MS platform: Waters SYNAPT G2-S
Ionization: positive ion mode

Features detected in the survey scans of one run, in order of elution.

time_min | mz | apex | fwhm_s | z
10.35 | 351.230 | 1.0e4 | 13 | -
10.35 | 481.164 | 8.7e3 | 22 | -
10.35 | 504.260 | 7.8e3 | 31 | -
10.35 | 658.356 | 4.4e3 | 26 | -
10.43 | 596.297 | 1.2e4 | 17 | -
10.43 | 333.143 | 7.0e3 | 26 | -
10.50 | 253.158 | 1.3e4 | 22 | -
10.50 | 137.042 | 3.9e3 | 31 | -
10.50 | 247.147 | 3.0e3 | 31 | -
10.56 | 762.393 | 4.9e3 | 38 | -
10.56 | 574.215 | 4.6e3 | 26 | -
10.65 | 817.368 | 1.4e4 | 17 | -
10.65 | 189.069 | 8.7e3 | 47 | -
10.65 | 221.132 | 7.2e3 | 35 | -
10.65 | 208.123 | 6.3e3 | 35 | -
10.65 | 219.117 | 5.2e3 | 35 | -
10.65 | 205.100 | 4.7e3 | 31 | -
10.65 | 392.187 | 4.4e3 | 31 | -
10.65 | 202.077 | 3.7e3 | 31 | -
10.65 | 206.107 | 3.7e3 | 31 | -
10.65 | 236.152 | 3.2e3 | 31 | -
10.65 | 203.085 | 2.8e3 | 31 | -
10.65 | 330.172 | 2.7e3 | 31 | -
10.65 | 233.132 | 2.6e3 | 31 | -
10.71 | 408.218 | 1.4e4 | 18 | -
10.71 | 154.076 | 1.4e4 | 31 | -
10.71 | 255.174 | 1.3e4 | 36 | -
10.71 | 170.107 | 1.2e4 | 22 | -
10.71 | 462.947 | 1.2e4 | 26 | -
10.71 | 168.092 | 1.2e4 | 22 | -
10.71 | 249.163 | 1.2e4 | 35 | -
10.71 | 176.062 | 1.1e4 | 31 | -
10.71 | 281.225 | 1.0e4 | 27 | -
10.71 | 281.189 | 1.0e4 | 40 | -
10.71 | 207.116 | 1.0e4 | 18 | -
10.71 | 265.194 | 1.0e4 | 18 | -
10.71 | 192.081 | 9.9e3 | 18 | -
10.71 | 191.085 | 9.5e3 | 22 | -
10.71 | 182.107 | 9.4e3 | 31 | -
10.71 | 196.123 | 9.3e3 | 22 | -
10.71 | 463.183 | 9.3e3 | 27 | -
10.71 | 185.096 | 9.3e3 | 22 | -
10.71 | 279.209 | 9.2e3 | 48 | 1
10.71 | 328.156 | 8.9e3 | 18 | -
10.71 | 163.054 | 8.6e3 | 31 | -
10.71 | 406.203 | 8.6e3 | 26 | -
10.71 | 462.680 | 8.5e3 | 26 | -
10.71 | 340.156 | 8.3e3 | 18 | -
10.71 | 139.054 | 7.4e3 | 22 | -
10.71 | 192.093 | 7.4e3 | 35 | -
10.71 | 356.187 | 6.8e3 | 22 | -
10.71 | 274.110 | 6.6e3 | 35 | -
10.71 | 169.065 | 6.5e3 | 31 | -
10.71 | 248.094 | 6.5e3 | 26 | -
10.71 | 177.069 | 6.0e3 | 35 | -
10.71 | 127.054 | 5.6e3 | 47 | -
10.71 | 283.204 | 5.6e3 | 101 | -
10.71 | 150.047 | 5.5e3 | 35 | -
10.71 | 262.110 | 5.3e3 | 35 | -
10.71 | 276.125 | 4.2e3 | 22 | -
10.71 | 250.168 | 3.9e3 | 27 | -
10.71 | 252.183 | 3.2e3 | 31 | -
10.71 | 222.079 | 3.1e3 | 35 | -
10.71 | 190.076 | 2.7e3 | 31 | -
10.71 | 250.110 | 2.4e3 | 31 | -
10.80 | 500.213 | 6.2e3 | 35 | -
10.80 | 572.215 | 5.0e3 | 44 | -
10.80 | 516.184 | 5.0e3 | 35 | -
10.80 | 250.610 | 4.0e3 | 35 | -
10.86 | 570.214 | 6.9e3 | 40 | -
10.86 | 576.234 | 6.1e3 | 30 | -
10.86 | 552.204 | 4.6e3 | 56 | -
10.95 | 470.326 | 1.4e4 | 27 | -
10.95 | 515.310 | 1.2e4 | 13 | -
10.95 | 534.247 | 1.0e4 | 13 | -
10.95 | 445.256 | 6.5e3 | 25 | -
11.01 | 503.296 | 1.1e4 | 22 | -
11.01 | 687.330 | 8.0e3 | 18 | -
11.01 | 467.276 | 5.2e3 | 30 | -
11.07 | 483.271 | 8.7e3 | 25 | -
11.07 | 510.283 | 7.6e3 | 13 | -
11.07 | 261.184 | 5.6e3 | 22 | -
11.07 | 323.236 | 5.6e3 | 22 | -
11.07 | 657.320 | 4.1e3 | 25 | -
11.07 | 437.266 | 2.8e3 | 18 | -
11.16 | 441.298 | 1.3e4 | 73 | -
11.16 | 469.327 | 1.2e4 | 27 | -
11.16 | 459.307 | 1.2e4 | 18 | -
11.16 | 518.253 | 1.1e4 | 25 | -
11.16 | 379.298 | 1.0e4 | 56 | -
11.16 | 527.294 | 1.0e4 | 25 | -
11.16 | 513.314 | 8.8e3 | 16 | -
11.16 | 470.288 | 7.4e3 | 23 | -
11.16 | 233.153 | 5.6e3 | 82 | -
11.16 | 683.336 | 5.5e3 | 22 | -
11.16 | 781.302 | 3.7e3 | 16 | -
11.16 | 673.225 | 2.9e3 | 39 | -
11.22 | 251.179 | 1.4e4 | 57 | -
11.22 | 645.323 | 1.4e4 | 36 | 1
11.22 | 267.173 | 1.4e4 | 27 | -
11.22 | 558.222 | 8.2e3 | 31 | -
11.22 | 571.324 | 6.6e3 | 23 | -
11.22 | 311.235 | 4.6e3 | 23 | -
11.22 | 492.275 | 3.6e3 | 36 | -
11.31 | 189.164 | 1.2e4 | 61 | -
11.31 | 257.190 | 1.2e4 | 25 | -
11.31 | 177.127 | 1.2e4 | 22 | -
11.31 | 643.344 | 1.0e4 | 22 | 1
11.31 | 135.117 | 9.7e3 | 48 | -
11.31 | 243.210 | 8.9e3 | 52 | -
11.31 | 424.321 | 8.8e3 | 25 | -
11.31 | 149.133 | 8.2e3 | 43 | -
11.31 | 163.112 | 7.4e3 | 36 | -
11.31 | 217.159 | 6.4e3 | 65 | -
11.31 | 163.148 | 4.9e3 | 77 | -
11.31 | 161.096 | 2.7e3 | 87 | -
11.37 | 607.342 | 1.1e4 | 34 | -
11.37 | 601.334 | 1.1e4 | 25 | -
11.37 | 440.320 | 1.0e4 | 48 | -
11.37 | 391.207 | 8.5e3 | 27 | -
11.46 | 449.304 | 1.2e4 | 36 | -
11.46 | 297.220 | 1.2e4 | 22 | -
11.46 | 363.304 | 8.6e3 | 34 | -
11.46 | 229.195 | 7.4e3 | 39 | -
11.46 | 439.281 | 6.9e3 | 66 | -
11.46 | 203.143 | 6.7e3 | 61 | -
11.46 | 231.174 | 5.5e3 | 66 | -
11.46 | 659.336 | 5.3e3 | 43 | -
11.52 | 221.153 | 1.1e4 | 22 | -
11.52 | 107.086 | 9.4e3 | 39 | -
11.52 | 117.070 | 8.0e3 | 36 | -
11.52 | 121.101 | 7.5e3 | 73 | -
11.52 | 235.168 | 6.0e3 | 36 | -
11.52 | 249.184 | 5.4e3 | 38 | -
11.52 | 109.102 | 5.2e3 | 91 | -
11.52 | 201.127 | 4.0e3 | 83 | -
11.58 | 509.286 | 1.4e4 | 57 | -
11.58 | 589.334 | 9.6e3 | 39 | -
11.58 | 457.293 | 6.9e3 | 25 | -
11.58 | 177.164 | 6.5e3 | 55 | -
11.58 | 377.282 | 6.2e3 | 52 | -
11.58 | 191.107 | 5.2e3 | 27 | -
11.58 | 405.276 | 5.0e3 | 68 | -
11.58 | 219.138 | 4.6e3 | 34 | -
11.58 | 424.292 | 4.4e3 | 30 | -
11.58 | 231.138 | 3.5e3 | 43 | -
11.67 | 409.271 | 1.3e4 | 18 | -
11.67 | 462.320 | 1.2e4 | 30 | -
11.67 | 573.340 | 1.1e4 | 30 | -
11.67 | 289.216 | 1.1e4 | 60 | -
11.67 | 391.297 | 9.9e3 | 65 | -
11.67 | 325.215 | 4.0e3 | 70 | -
11.67 | 149.096 | 3.6e3 | 91 | -
11.73 | 759.284 | 1.3e4 | 23 | -
11.73 | 472.310 | 8.7e3 | 39 | -
11.81 | 661.351 | 1.2e4 | 18 | -
11.81 | 555.329 | 8.6e3 | 13 | -
11.81 | 503.333 | 8.1e3 | 65 | -
11.81 | 445.328 | 8.0e3 | 25 | -
11.81 | 269.225 | 7.1e3 | 18 | -
11.81 | 123.117 | 5.9e3 | 57 | -
11.81 | 385.309 | 4.5e3 | 25 | -
11.81 | 283.241 | 4.2e3 | 39 | -
11.88 | 269.189 | 1.0e4 | 61 | -
11.96 | 467.311 | 1.4e4 | 13 | -
11.96 | 527.316 | 1.3e4 | 26 | -
11.96 | 315.053 | 9.8e3 | 43 | -
11.96 | 839.059 | 9.8e3 | 16 | -
11.96 | 194.959 | 6.8e3 | 48 | -
11.96 | 196.975 | 5.2e3 | 43 | -
11.96 | 515.331 | 4.2e3 | 25 | -
11.96 | 273.006 | 3.4e3 | 30 | -
11.96 | 277.143 | 3.1e3 | 30 | -
12.02 | 428.322 | 1.0e4 | 39 | -
12.02 | 446.295 | 9.2e3 | 30 | -
12.02 | 645.296 | 6.7e3 | 34 | -
12.02 | 253.996 | 6.6e3 | 43 | -
12.02 | 421.271 | 5.0e3 | 91 | -
12.02 | 213.970 | 2.7e3 | 34 | -
12.02 | 361.200 | 2.3e3 | 39 | -
12.09 | 397.161 | 1.0e4 | 39 | 1
12.09 | 279.092 | 1.0e4 | 57 | 1
12.09 | 802.532 | 9.5e3 | 39 | 1
12.09 | 435.323 | 9.5e3 | 21 | -
12.09 | 639.286 | 8.0e3 | 43 | -
12.09 | 315.195 | 7.1e3 | 21 | -
12.09 | 648.370 | 6.6e3 | 26 | -
12.09 | 514.288 | 6.1e3 | 21 | -
12.09 | 508.301 | 5.7e3 | 60 | -
12.09 | 779.535 | 5.5e3 | 26 | -
12.09 | 657.252 | 3.9e3 | 30 | -
12.09 | 226.986 | 2.7e3 | 26 | -
12.09 | 139.988 | 2.4e3 | 99 | -
12.09 | 586.314 | 2.2e3 | 21 | -
12.17 | 796.522 | 1.4e4 | 39 | -
12.17 | 557.345 | 1.3e4 | 18 | -
12.17 | 303.231 | 1.3e4 | 18 | -
12.17 | 526.312 | 1.1e4 | 39 | -
12.17 | 459.343 | 7.6e3 | 26 | -
12.17 | 304.299 | 5.5e3 | 14 | -
12.17 | 483.298 | 5.1e3 | 21 | -
12.17 | 491.111 | 4.9e3 | 35 | -
12.17 | 575.355 | 4.2e3 | 21 | -
12.17 | 340.161 | 3.1e3 | 51 | -
12.17 | 214.967 | 1.9e3 | 18 | -
12.23 | 285.220 | 9.9e3 | 26 | -
12.23 | 267.210 | 8.1e3 | 14 | -
12.23 | 317.210 | 5.5e3 | 30 | -
12.32 | 239.091 | 1.2e4 | 43 | -
12.32 | 435.287 | 1.1e4 | 18 | -
12.32 | 277.215 | 6.2e3 | 26 | -
12.32 | 787.502 | 3.5e3 | 25 | -
12.46 | 520.276 | 3.4e3 | 21 | -
12.67 | 505.310 | 1.2e4 | 26 | -
12.67 | 283.263 | 1.0e4 | 21 | -
12.67 | 327.231 | 6.4e3 | 39 | -
12.67 | 816.637 | 3.1e3 | 16 | -
12.73 | 303.231 | 1.4e4 | 26 | -
12.73 | 240.099 | 9.9e3 | 30 | -
12.73 | 166.063 | 5.9e3 | 30 | -
12.82 | 155.010 | 1.0e4 | 34 | -
12.88 | 258.110 | 9.1e3 | 51 | -
12.88 | 498.397 | 7.1e3 | 26 | -
12.96 | 522.797 | 5.7e3 | 18 | -
12.96 | 393.320 | 1.8e3 | 21 | -
13.02 | 522.279 | 1.1e4 | 12 | -
13.02 | 267.210 | 4.3e3 | 48 | -
13.09 | 502.325 | 1.4e4 | 16 | -
13.09 | 623.314 | 1.3e4 | 25 | 1
13.09 | 279.231 | 1.1e4 | 18 | -
13.09 | 580.429 | 4.5e3 | 39 | -
13.09 | 606.445 | 2.2e3 | 30 | -
13.17 | 550.311 | 1.1e4 | 16 | -
13.17 | 649.515 | 1.1e4 | 25 | 1
13.17 | 526.314 | 7.6e3 | 25 | 1
13.17 | 586.324 | 5.6e3 | 13 | -
13.17 | 622.404 | 4.1e3 | 18 | -
13.17 | 201.164 | 3.8e3 | 18 | -
13.17 | 355.262 | 3.1e3 | 21 | -
13.17 | 816.570 | 3.0e3 | 39 | -
13.23 | 795.511 | 1.3e4 | 21 | -
13.23 | 279.093 | 1.2e4 | 30 | 1
13.23 | 459.348 | 1.0e4 | 18 | 1
13.23 | 565.389 | 9.8e3 | 26 | -
13.23 | 818.507 | 8.8e3 | 21 | -
13.23 | 648.420 | 8.0e3 | 23 | -
13.23 | 135.117 | 5.6e3 | 21 | -
13.23 | 813.519 | 5.3e3 | 39 | -
13.23 | 243.210 | 4.7e3 | 18 | -
13.23 | 149.132 | 4.2e3 | 60 | -
13.23 | 595.467 | 3.8e3 | 23 | -
13.23 | 163.148 | 3.6e3 | 46 | -
13.23 | 118.066 | 2.9e3 | 25 | -
13.23 | 115.054 | 2.8e3 | 43 | -
13.23 | 703.570 | 2.5e3 | 55 | -
13.23 | 107.086 | 2.1e3 | 21 | -
13.23 | 759.640 | 2.1e3 | 30 | -
13.23 | 177.164 | 2.0e3 | 21 | -
13.32 | 768.550 | 1.4e4 | 48 | 1
13.32 | 574.384 | 1.1e4 | 18 | -
13.32 | 795.568 | 6.6e3 | 78 | -
13.32 | 759.462 | 2.6e3 | 26 | -
13.32 | 500.374 | 2.5e3 | 21 | -
13.32 | 123.117 | 2.3e3 | 37 | -
13.32 | 157.101 | 2.1e3 | 30 | -
13.32 | 842.584 | 2.0e3 | 23 | -
13.32 | 283.205 | 1.8e3 | 26 | -
13.38 | 293.225 | 1.2e4 | 25 | -
13.38 | 776.569 | 8.4e3 | 25 | -
13.46 | 311.257 | 1.1e4 | 25 | -
13.46 | 301.215 | 1.0e4 | 26 | -
13.46 | 436.353 | 1.0e4 | 13 | -
13.46 | 465.234 | 9.8e3 | 30 | -
13.46 | 751.568 | 3.9e3 | 25 | -
13.46 | 759.523 | 3.6e3 | 43 | -
13.46 | 663.441 | 3.0e3 | 26 | -
13.46 | 758.477 | 2.3e3 | 48 | -
13.59 | 822.525 | 9.9e3 | 30 | -
13.59 | 808.048 | 5.7e3 | 38 | -
13.59 | 758.612 | 5.3e3 | 44 | -
13.59 | 355.282 | 4.9e3 | 69 | -
13.59 | 161.133 | 4.3e3 | 43 | -
13.67 | 627.291 | 7.4e3 | 21 | -
13.67 | 807.008 | 2.8e3 | 38 | -
13.67 | 806.823 | 2.0e3 | 34 | -
13.74 | 732.549 | 1.3e4 | 48 | -
13.74 | 806.621 | 1.2e4 | 52 | 1
13.74 | 772.544 | 1.1e4 | 52 | 1
13.74 | 678.465 | 8.6e3 | 13 | -
13.74 | 480.379 | 8.5e3 | 18 | -
13.74 | 737.449 | 7.2e3 | 30 | -
13.74 | 145.101 | 7.0e3 | 57 | -
13.74 | 824.516 | 6.8e3 | 57 | -
13.74 | 121.101 | 6.6e3 | 34 | -
13.74 | 288.240 | 6.2e3 | 18 | -
13.74 | 175.148 | 6.2e3 | 51 | -
13.74 | 667.279 | 5.5e3 | 46 | -
13.74 | 189.164 | 5.3e3 | 53 | -
13.74 | 185.132 | 5.3e3 | 30 | -
13.74 | 171.117 | 5.2e3 | 18 | -
13.74 | 475.295 | 5.2e3 | 38 | -
13.74 | 419.234 | 4.7e3 | 30 | -
13.74 | 363.171 | 4.7e3 | 23 | -
13.74 | 806.959 | 4.5e3 | 38 | 2
13.74 | 807.827 | 4.5e3 | 39 | 2
13.74 | 676.452 | 4.3e3 | 23 | -
13.74 | 473.397 | 4.1e3 | 30 | -
13.74 | 133.101 | 3.5e3 | 73 | -
13.74 | 808.161 | 3.3e3 | 43 | -
13.74 | 808.181 | 3.0e3 | 60 | -
13.74 | 251.046 | 3.0e3 | 39 | -
13.74 | 834.511 | 3.0e3 | 39 | -
13.74 | 808.237 | 3.0e3 | 26 | -
13.74 | 737.557 | 2.8e3 | 43 | -
13.74 | 807.438 | 2.3e3 | 38 | 3
13.74 | 808.401 | 1.9e3 | 43 | -
13.82 | 680.482 | 1.4e4 | 14 | -
13.82 | 719.458 | 7.8e3 | 23 | -
13.82 | 838.531 | 7.7e3 | 35 | -
13.82 | 741.444 | 7.6e3 | 26 | -
13.82 | 671.499 | 6.1e3 | 21 | -
13.82 | 823.530 | 6.1e3 | 30 | -
13.82 | 807.471 | 4.9e3 | 48 | 1
13.82 | 702.504 | 4.9e3 | 30 | -
13.82 | 718.533 | 3.9e3 | 48 | -
13.82 | 807.990 | 3.8e3 | 35 | 2
13.82 | 808.146 | 3.6e3 | 46 | -
13.82 | 807.361 | 3.5e3 | 43 | 2
13.82 | 641.266 | 3.3e3 | 48 | -
13.82 | 806.915 | 3.3e3 | 38 | -
13.82 | 736.552 | 3.3e3 | 48 | -
13.82 | 808.294 | 3.3e3 | 38 | -
13.82 | 808.200 | 3.0e3 | 39 | -
13.82 | 808.270 | 2.8e3 | 34 | -
13.82 | 734.558 | 2.7e3 | 69 | -
13.82 | 808.128 | 2.6e3 | 38 | 3
13.82 | 808.223 | 2.3e3 | 30 | -
13.88 | 265.252 | 1.3e4 | 16 | -
13.88 | 706.500 | 1.0e4 | 13 | -
13.88 | 463.221 | 6.4e3 | 43 | -
13.88 | 848.575 | 6.2e3 | 46 | 1
13.88 | 441.239 | 5.4e3 | 43 | -
13.88 | 335.073 | 4.2e3 | 43 | -
13.88 | 808.019 | 4.0e3 | 52 | -
13.88 | 807.344 | 4.0e3 | 30 | 1
13.88 | 802.588 | 3.3e3 | 64 | -
13.88 | 832.509 | 3.3e3 | 65 | -
13.88 | 203.179 | 2.6e3 | 60 | -
13.88 | 624.315 | 2.0e3 | 30 | -
13.97 | 813.505 | 1.1e4 | 13 | -
13.97 | 828.478 | 9.5e3 | 21 | -
13.97 | 800.456 | 7.9e3 | 43 | -
13.97 | 681.238 | 7.7e3 | 48 | -
13.97 | 317.063 | 6.2e3 | 43 | -
13.97 | 836.508 | 5.9e3 | 57 | -
13.97 | 192.980 | 4.7e3 | 65 | -
13.97 | 210.991 | 3.5e3 | 87 | -
13.97 | 441.319 | 3.1e3 | 90 | -
14.03 | 651.532 | 1.4e4 | 25 | -
14.03 | 344.261 | 6.9e3 | 21 | -
14.03 | 520.374 | 5.2e3 | 30 | -
14.03 | 653.534 | 4.1e3 | 48 | -
14.09 | 625.505 | 4.2e3 | 39 | -
14.09 | 561.279 | 3.6e3 | 26 | -
14.09 | 807.316 | 3.2e3 | 52 | -
14.09 | 807.893 | 2.3e3 | 43 | -
14.09 | 778.599 | 2.3e3 | 30 | -
14.17 | 748.519 | 9.8e3 | 21 | 1
14.17 | 678.468 | 9.1e3 | 21 | 1
14.17 | 485.202 | 5.8e3 | 39 | -
14.17 | 631.490 | 3.1e3 | 90 | -
14.17 | 103.956 | 2.3e3 | 181 | -
14.24 | 700.450 | 1.1e4 | 26 | -
14.24 | 311.236 | 1.0e4 | 18 | -
14.24 | 643.467 | 9.0e3 | 30 | -
14.24 | 704.484 | 9.0e3 | 18 | 1
14.24 | 783.432 | 8.8e3 | 30 | 1
14.24 | 747.488 | 8.7e3 | 25 | -
14.24 | 836.523 | 8.7e3 | 30 | 1
14.24 | 293.225 | 7.9e3 | 21 | -
14.24 | 808.524 | 5.6e3 | 44 | -
14.24 | 799.532 | 5.3e3 | 18 | -
14.24 | 822.646 | 5.0e3 | 18 | -
14.24 | 773.543 | 4.4e3 | 21 | -
14.24 | 795.610 | 3.7e3 | 43 | -
14.24 | 780.503 | 3.2e3 | 21 | -
14.24 | 836.595 | 2.9e3 | 18 | -
14.24 | 807.486 | 2.8e3 | 56 | -
14.24 | 803.591 | 2.7e3 | 69 | -
14.32 | 775.563 | 1.0e4 | 35 | 1
14.32 | 728.519 | 1.0e4 | 51 | 1
14.32 | 436.250 | 7.5e3 | 21 | -
14.32 | 782.504 | 6.4e3 | 34 | -
14.32 | 836.545 | 5.6e3 | 26 | -
14.32 | 711.422 | 5.3e3 | 60 | -
14.32 | 768.591 | 4.2e3 | 39 | -
14.32 | 283.263 | 4.0e3 | 87 | -
14.32 | 464.302 | 2.7e3 | 48 | -
14.32 | 495.439 | 2.7e3 | 73 | -
14.32 | 849.564 | 2.3e3 | 39 | -
